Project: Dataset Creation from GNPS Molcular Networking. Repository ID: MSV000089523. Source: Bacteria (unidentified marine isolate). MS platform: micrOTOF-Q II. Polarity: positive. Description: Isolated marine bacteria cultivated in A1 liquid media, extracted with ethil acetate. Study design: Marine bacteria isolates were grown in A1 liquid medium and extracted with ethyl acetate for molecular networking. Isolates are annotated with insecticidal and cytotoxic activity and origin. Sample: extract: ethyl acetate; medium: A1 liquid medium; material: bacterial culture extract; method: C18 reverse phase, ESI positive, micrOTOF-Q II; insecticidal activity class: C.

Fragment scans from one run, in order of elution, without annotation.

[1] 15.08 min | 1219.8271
271.1665 / 41, 335.2350 / 122, 353.2444 / 583, 354.2499 / 145, 371.2562 / 391, 372.2586 / 112, 389.2665 / 579, 390.2705 / 157, 813.5477 / 1000, 814.5502 / 462, 815.5529 / 172, 816.5477 / 46

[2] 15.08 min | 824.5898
102.0507 / 149, 120.0646 / 348, 364.2864 / 43, 382.2896 / 278, 383.2978 / 195, 384.2810 / 61, 400.3035 / 254, 401.3037 / 208, 402.2933 / 100, 418.3122 / 1000, 419.3146 / 549, 420.3250 / 127

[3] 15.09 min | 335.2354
93.0549 / 500, 103.0577 / 639, 107.0517 / 570, 119.0758 / 597, 130.0615 / 1000, 147.0535 / 639, 155.1173 / 528, 169.0773 / 486, 186.1212 / 722, 252.0921 / 597, 253.2085 / 486, 255.1091 / 514, 261.0496 / 764, 261.1547 / 556, 273.0861 / 486, 275.1067 / 486, 276.1657 / 597, 284.1187 / 681, 289.1204 / 889, 291.2177 / 625, 294.1810 / 500, 298.1952 / 542, 301.1268 / 542, 304.0722 / 806, 317.2196 / 861, 318.2328 / 570, 319.0405 / 583, 320.0551 / 514

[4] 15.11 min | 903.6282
314.0769 / 83, 320.2379 / 114, 337.2493 / 139, 339.2478 / 76, 398.2795 / 113, 414.2795 / 191, 418.3047 / 95, 426.3067 / 508, 427.2950 / 548, 428.2962 / 352, 429.3073 / 198, 444.3064 / 234, 445.3113 / 282, 463.3272 / 283, 480.3279 / 1000, 481.3347 / 976, 482.3347 / 463, 483.3335 / 87, 493.2138 / 78, 497.3766 / 203, 498.3557 / 409, 499.1762 / 189, 499.3481 / 274, 500.2911 / 264, 501.1826 / 108, 501.2965 / 132, 502.2959 / 365, 517.1758 / 98

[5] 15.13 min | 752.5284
102.0525 / 94, 120.0636 / 345, 328.2458 / 728, 329.2491 / 165, 346.2571 / 1000, 347.2605 / 205

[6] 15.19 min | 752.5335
102.0503 / 102, 120.0629 / 391, 328.2461 / 771, 329.2485 / 171, 346.2578 / 1000, 347.2573 / 235, 408.2412 / 45, 410.2791 / 130, 412.2617 / 40

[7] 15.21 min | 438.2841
110.0726 / 50, 266.1267 / 16, 319.2187 / 23, 337.2348 / 15, 374.2636 / 35, 375.2444 / 16, 376.2791 / 103, 377.2855 / 14, 394.2493 / 20, 418.2507 / 30, 420.2961 / 50, 421.2883 / 22, 436.2600 / 336, 438.2818 / 1000

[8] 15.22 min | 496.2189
280.1432 / 1000, 281.1420 / 260, 308.1375 / 619, 309.1360 / 58, 426.2941 / 69

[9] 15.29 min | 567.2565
105.0660 / 66, 108.0360 / 42, 130.0675 / 74, 260.1130 / 130, 263.0710 / 55, 279.1456 / 70, 280.1479 / 676, 281.1487 / 152, 284.0887 / 82, 308.1347 / 1000, 309.1394 / 245, 310.1341 / 79, 311.2199 / 66, 317.1272 / 45, 339.2794 / 42, 379.2363 / 65, 396.1436 / 44, 404.1260 / 43, 410.2444 / 44, 421.1826 / 61, 426.2940 / 44, 451.1388 / 47, 518.3218 / 48, 532.4042 / 45, 551.3301 / 43, 552.3131 / 50, 564.5742 / 43, 565.2335 / 52

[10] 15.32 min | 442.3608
254.2489 / 42, 255.2512 / 25, 266.1273 / 429, 267.1304 / 76, 294.1239 / 116, 295.1222 / 38, 296.1031 / 61, 324.0887 / 34, 378.2770 / 18, 380.2848 / 18, 440.2948 / 133, 442.3609 / 1000

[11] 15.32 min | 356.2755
91.0481 / 190, 95.0705 / 142, 97.0499 / 149, 102.0574 / 261, 103.0534 / 160, 105.0645 / 265, 107.0810 / 202, 111.0786 / 351, 118.0774 / 153, 121.1064 / 235, 128.0221 / 194, 132.1057 / 149, 259.7674 / 250, 264.1285 / 146, 274.1046 / 153, 292.1111 / 205, 294.2323 / 187, 310.1134 / 1000, 310.2605 / 444, 319.2209 / 153, 321.2090 / 224, 326.0898 / 149, 329.1653 / 261, 338.1163 / 772, 338.2574 / 586, 341.1696 / 149, 354.0710 / 194, 354.2026 / 489

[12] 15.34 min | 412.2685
95.0802 / 210, 102.0516 / 202, 105.0708 / 294, 109.1028 / 128, 120.0611 / 325, 121.0865 / 101, 125.0659 / 136, 259.2132 / 146, 265.1836 / 138, 275.1953 / 200, 276.2091 / 156, 277.2096 / 255, 284.1151 / 93, 329.1855 / 99, 332.2959 / 93, 339.2155 / 105, 342.1129 / 95, 348.2584 / 183, 350.2715 / 185, 366.2408 / 132, 376.2456 / 432, 378.2541 / 601, 381.2609 / 156, 393.2543 / 125, 394.2513 / 920, 396.2555 / 142, 410.2658 / 1000, 412.2638 / 782

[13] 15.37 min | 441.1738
109.1022 / 70, 172.8152 / 53, 254.2389 / 80, 266.1276 / 1000, 267.1387 / 273, 268.1284 / 59, 294.1284 / 749, 295.1412 / 105, 296.0992 / 322, 297.1645 / 41, 298.1647 / 50, 324.0948 / 118, 325.0909 / 62, 376.2794 / 48, 377.2815 / 101, 378.2955 / 103, 379.2744 / 66, 380.3114 / 62, 381.2928 / 60, 411.1472 / 40, 421.3249 / 69, 422.2480 / 74, 438.2900 / 64, 439.2884 / 378, 441.1780 / 216

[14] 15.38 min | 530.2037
314.1252 / 1000, 315.1288 / 214, 342.1210 / 563, 343.1244 / 103

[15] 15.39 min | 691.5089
102.0520 / 111, 120.0634 / 340, 328.2468 / 1000, 329.2507 / 213, 346.2570 / 392, 347.2582 / 82

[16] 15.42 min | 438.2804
266.1279 / 24, 319.2196 / 20, 337.2361 / 18, 374.2701 / 35, 376.2812 / 96, 377.2819 / 22, 418.2575 / 72, 420.2624 / 51, 421.2749 / 19, 436.2645 / 285, 438.2791 / 1000

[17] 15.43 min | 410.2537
91.0440 / 39, 95.0773 / 23, 103.0524 / 28, 105.0690 / 28, 109.1080 / 28, 145.0606 / 21, 242.0620 / 16, 261.1205 / 21, 275.2046 / 24, 276.1162 / 16, 280.1856 / 18, 291.1882 / 19, 293.1768 / 16, 309.1933 / 35, 311.2100 / 18, 346.2723 / 22, 348.2500 / 135, 349.2574 / 26, 373.1517 / 50, 376.2413 / 30, 377.2413 / 19, 387.9615 / 17, 392.2357 / 80, 393.2583 / 20, 394.2470 / 36, 408.1551 / 33, 408.2617 / 24, 410.2578 / 1000

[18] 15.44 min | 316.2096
91.0458 / 294, 93.0665 / 302, 95.0817 / 568, 96.0958 / 130, 99.0323 / 119, 102.0581 / 218, 103.0553 / 254, 105.0684 / 257, 107.0449 / 124, 109.0991 / 636, 114.0584 / 121, 117.0529 / 127, 120.0663 / 184, 121.0459 / 218, 130.0643 / 435, 137.1373 / 263, 144.0949 / 136, 146.0654 / 121, 165.9959 / 153, 169.1564 / 186, 263.2393 / 198, 284.0820 / 133, 287.1184 / 836, 298.2005 / 1000, 299.2036 / 254, 300.1958 / 288, 314.2025 / 141, 314.3069 / 489

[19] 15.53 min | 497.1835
94.0400 / 485, 125.0688 / 495, 261.1375 / 475, 268.0890 / 525, 270.0893 / 782, 272.1080 / 742, 291.0996 / 703, 293.1233 / 643, 302.1202 / 495, 309.1380 / 535, 317.3259 / 475, 322.1303 / 485, 324.1165 / 475, 349.1235 / 782, 362.1231 / 485, 364.0981 / 505, 368.1410 / 732, 383.1534 / 683, 390.1539 / 1000, 391.1490 / 970, 429.3025 / 742, 477.2913 / 485, 478.1490 / 525, 479.7305 / 515, 482.1942 / 812, 482.3167 / 574, 495.1734 / 921, 495.3069 / 485

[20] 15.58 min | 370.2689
91.0561 / 45, 277.2133 / 56, 281.1088 / 41, 292.1017 / 56, 297.1575 / 43, 304.1023 / 62, 306.1082 / 48, 306.2452 / 154, 310.1133 / 45, 320.0894 / 100, 334.2707 / 43, 335.1079 / 41, 336.2845 / 41, 350.2451 / 45, 352.2739 / 41, 354.1310 / 111, 368.2370 / 1000, 370.2660 / 46

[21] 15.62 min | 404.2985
91.0441 / 76, 92.0551 / 83, 95.0813 / 67, 105.0665 / 140, 106.0446 / 1000, 107.0967 / 91, 113.0888 / 54, 121.1303 / 60, 263.2351 / 190, 273.1970 / 53, 281.2694 / 82, 305.2550 / 61, 322.2700 / 95, 342.2662 / 144, 344.2339 / 68, 350.2608 / 410, 351.2662 / 98, 352.2743 / 64, 353.2366 / 57, 367.2943 / 120, 368.2783 / 878, 369.1303 / 60, 369.2796 / 167, 370.2645 / 82, 384.2994 / 61, 385.3079 / 119, 386.2684 / 135, 388.2198 / 61

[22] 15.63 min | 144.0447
112.0141 / 1000, 113.0261 / 585, 119.1321 / 85, 144.0473 / 538

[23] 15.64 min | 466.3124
95.0819 / 60, 130.0481 / 34, 135.0747 / 28, 279.2023 / 63, 283.2505 / 31, 299.0763 / 53, 306.1467 / 30, 314.1528 / 34, 323.1264 / 30, 325.1849 / 41, 332.1053 / 36, 333.1108 / 33, 334.1182 / 54, 338.2267 / 42, 366.1215 / 30, 375.1716 / 31, 379.3034 / 76, 394.2157 / 33, 412.2710 / 67, 415.3159 / 30, 422.1295 / 51, 429.2946 / 35, 430.2911 / 57, 431.2814 / 76, 448.2911 / 76, 450.2885 / 46, 464.3094 / 77, 466.3097 / 1000

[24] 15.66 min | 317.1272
102.0457 / 8, 103.0486 / 16, 105.0552 / 22, 107.0417 / 12, 111.0761 / 8, 120.0773 / 6, 128.0508 / 44, 129.0561 / 122, 130.0594 / 36, 132.0760 / 6, 133.0502 / 73, 143.0653 / 7, 154.0658 / 6, 161.0559 / 6, 256.0950 / 10, 260.0793 / 8, 268.0618 / 5, 268.2137 / 5, 273.1001 / 14, 284.1027 / 8, 287.1038 / 9, 289.1310 / 7, 297.0827 / 7, 298.2304 / 7, 299.1093 / 12, 315.1830 / 5, 317.1265 / 1000

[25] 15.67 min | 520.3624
105.0643 / 136, 107.0767 / 164, 127.0840 / 63, 245.1000 / 58, 258.1320 / 58, 270.0674 / 70, 288.0878 / 130, 301.1545 / 109, 307.1403 / 61, 319.2219 / 58, 327.1547 / 62, 355.2498 / 62, 360.1363 / 77, 366.2737 / 83, 368.1151 / 63, 377.1127 / 102, 378.2622 / 100, 404.1245 / 104, 466.3276 / 238, 467.3169 / 61, 484.3318 / 218, 485.3395 / 102, 486.2816 / 83, 501.3120 / 82, 502.3425 / 207, 504.3124 / 112, 518.3109 / 174, 520.3569 / 1000

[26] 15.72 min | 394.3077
95.0847 / 8, 98.0915 / 122, 99.0957 / 8, 102.0522 / 7, 105.0682 / 6, 107.0524 / 8, 109.1066 / 6, 115.0517 / 5, 126.1288 / 8, 128.0594 / 6, 267.1790 / 7, 271.1096 / 6, 274.1466 / 5, 277.2053 / 21, 283.1878 / 5, 313.1125 / 6, 321.2311 / 6, 336.2092 / 9, 350.2688 / 13, 351.2797 / 8, 357.2625 / 10, 361.1592 / 6, 375.2060 / 7, 376.2220 / 14, 378.2639 / 26, 387.9214 / 6, 392.2675 / 29, 394.3063 / 1000

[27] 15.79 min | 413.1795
102.0506 / 60, 120.0620 / 151, 266.1266 / 1000, 267.1293 / 162, 279.2303 / 54, 293.2336 / 42, 294.1209 / 318, 295.1251 / 99, 297.1336 / 44, 298.1951 / 81, 376.2497 / 70, 378.2613 / 73, 380.2828 / 161, 394.2538 / 55, 395.1571 / 92, 396.2960 / 106, 398.2883 / 100, 411.2882 / 81

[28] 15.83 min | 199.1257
91.0488 / 425, 92.0518 / 215, 94.0581 / 102, 95.0533 / 146, 96.0868 / 133, 97.0700 / 160, 102.0555 / 246, 103.0442 / 196, 104.0483 / 243, 105.0632 / 213, 107.0603 / 207, 109.0710 / 119, 111.0420 / 133, 113.0491 / 94, 115.0524 / 729, 118.0613 / 157, 120.0538 / 141, 120.1317 / 108, 121.0734 / 997, 122.0629 / 168, 128.0572 / 1000, 129.0640 / 188, 132.0544 / 108, 139.0887 / 149, 143.0800 / 207, 167.1222 / 122, 170.0982 / 127, 180.0853 / 110

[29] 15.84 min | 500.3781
109.1123 / 93, 117.0875 / 350, 130.0588 / 113, 268.1364 / 90, 275.1162 / 111, 291.2242 / 108, 309.2566 / 99, 310.2226 / 93, 320.2319 / 93, 337.2488 / 167, 338.2551 / 156, 339.2540 / 105, 367.2462 / 105, 396.3121 / 95, 426.2957 / 335, 427.2956 / 1000, 428.3153 / 92, 444.2986 / 477, 445.3083 / 302, 446.3117 / 223, 462.3150 / 107, 466.2820 / 114, 481.3262 / 128, 483.3520 / 370, 484.3358 / 238, 485.2062 / 108, 498.2401 / 177, 498.3452 / 162

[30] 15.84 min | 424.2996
105.0659 / 73, 335.2359 / 49, 353.2465 / 1000, 354.2510 / 162, 371.2562 / 844, 372.2605 / 219, 389.2664 / 141
